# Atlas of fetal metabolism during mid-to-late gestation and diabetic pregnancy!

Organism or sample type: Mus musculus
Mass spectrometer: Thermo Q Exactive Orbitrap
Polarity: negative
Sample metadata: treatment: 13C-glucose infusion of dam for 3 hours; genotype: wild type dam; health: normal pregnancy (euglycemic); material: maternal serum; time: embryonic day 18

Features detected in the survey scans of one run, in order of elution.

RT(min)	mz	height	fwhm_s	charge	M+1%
4.49	165.030	5.6e4	44	-	-
4.49	110.034	5.2e4	51	-	-
4.49	273.984	5.0e4	22	-	-
4.49	343.062	4.9e4	22	-	-
4.49	245.138	4.2e4	57	-	-
4.49	386.079	4.0e4	16	-	-
4.49	211.007	3.9e4	35	-	-
4.49	193.099	3.7e4	16	-	-
4.49	281.053	3.7e4	16	-	-
4.49	390.085	3.5e4	13	-	-
4.49	185.055	3.4e4	54	-	-
4.49	173.956	3.3e4	25	-	-
4.49	215.066	2.9e4	69	-	-
4.49	297.044	2.6e4	13	-	-
4.54	207.076	3.5e5	19	1	13
4.54	92.057	2.8e5	26	-	-
4.54	324.165	2.7e5	19	1	14
4.54	304.051	9.2e4	19	-	-
4.54	230.113	8.3e4	32	-	-
4.54	253.037	7.9e4	19	-	-
4.54	347.109	7.8e4	29	-	-
4.54	78.994	7.1e4	23	-	-
4.54	131.083	6.2e4	35	-	-
4.54	229.047	5.8e4	19	-	-
4.54	243.122	5.2e4	44	-	-
4.54	376.170	5.2e4	16	-	-
4.54	154.946	4.9e4	38	-	-
4.54	213.112	4.6e4	29	-	-
4.54	235.038	4.5e4	16	-	-
4.54	166.060	4.3e4	25	-	-
4.54	215.091	4.2e4	35	-	-
4.54	375.021	4.1e4	22	-	-
4.54	231.097	3.9e4	35	-	-
4.54	253.092	3.7e4	16	-	-
4.54	226.074	3.6e4	13	-	-
4.54	234.079	3.0e4	16	-	-
4.54	213.077	2.9e4	60	-	-
4.54	244.118	2.9e4	41	-	-
4.54	95.004	2.3e4	44	-	-
4.60	169.096	5.4e5	51	1	9
4.60	160.096	2.4e5	32	-	-
4.60	161.044	2.0e5	29	-	-
4.60	197.020	1.9e5	19	-	-
4.60	155.044	1.9e5	22	-	-
4.60	159.028	1.2e5	22	-	-
4.60	238.126	1.1e5	32	-	-
4.60	74.023	1.0e5	54	-	-
4.60	270.101	1.0e5	25	-	-
4.60	184.060	1.0e5	69	-	-
4.60	348.089	8.1e4	29	-	-
4.60	217.051	7.9e4	19	-	-
4.60	151.005	6.6e4	22	-	-
4.60	181.016	6.3e4	23	-	-
4.60	118.049	6.1e4	26	-	-
4.60	291.039	6.0e4	19	-	-
4.60	175.017	5.7e4	29	-	-
4.60	236.058	5.4e4	29	-	-
4.60	393.070	5.0e4	38	-	-
4.60	144.044	4.7e4	22	-	-
4.60	226.107	4.4e4	19	-	-
4.60	220.118	4.4e4	29	-	-
4.60	194.044	4.1e4	22	-	-
4.60	363.175	3.9e4	19	-	-
4.60	154.060	3.6e4	22	-	-
4.60	276.090	3.5e4	32	-	-
4.60	338.077	3.4e4	35	-	-
4.60	170.078	3.3e4	32	-	-
4.60	102.062	3.3e4	135	-	-
4.60	184.934	3.2e4	32	-	-
4.60	199.090	3.2e4	16	-	-
4.60	220.081	3.2e4	13	-	-
4.60	225.086	3.1e4	114	-	-
4.60	183.101	3.0e4	75	-	-
4.60	236.076	2.3e4	22	-	-
4.60	241.216	2.2e4	125	-	-
4.65	264.108	2.3e5	29	-	-
4.65	202.107	2.3e5	35	-	-
4.65	158.117	1.9e5	32	-	-
4.65	336.071	1.7e5	35	-	-
4.65	149.044	1.6e5	19	-	-
4.65	220.091	1.2e5	32	1	23
4.65	301.999	8.5e4	16	-	-
4.65	322.113	7.9e4	13	-	-
4.65	144.974	7.4e4	54	-	-
4.65	337.074	7.1e4	26	-	-
4.65	169.016	5.5e4	16	-	-
4.65	131.044	5.0e4	32	-	-
4.65	150.016	4.1e4	25	-	-
4.65	286.090	3.5e4	26	-	-
4.65	184.096	3.4e4	28	-	-
4.65	142.994	3.3e4	26	-	-
4.65	247.092	3.1e4	29	-	-
4.65	339.121	2.3e4	22	-	-
4.71	308.072	1.4e5	19	-	-
4.71	130.081	1.0e5	25	-	-
4.71	181.035	1.0e5	28	-	-
4.71	256.066	7.4e4	16	-	-
4.71	306.056	5.9e4	22	-	-
4.71	258.920	5.0e4	60	-	-
4.71	128.018	2.4e4	25	-	-
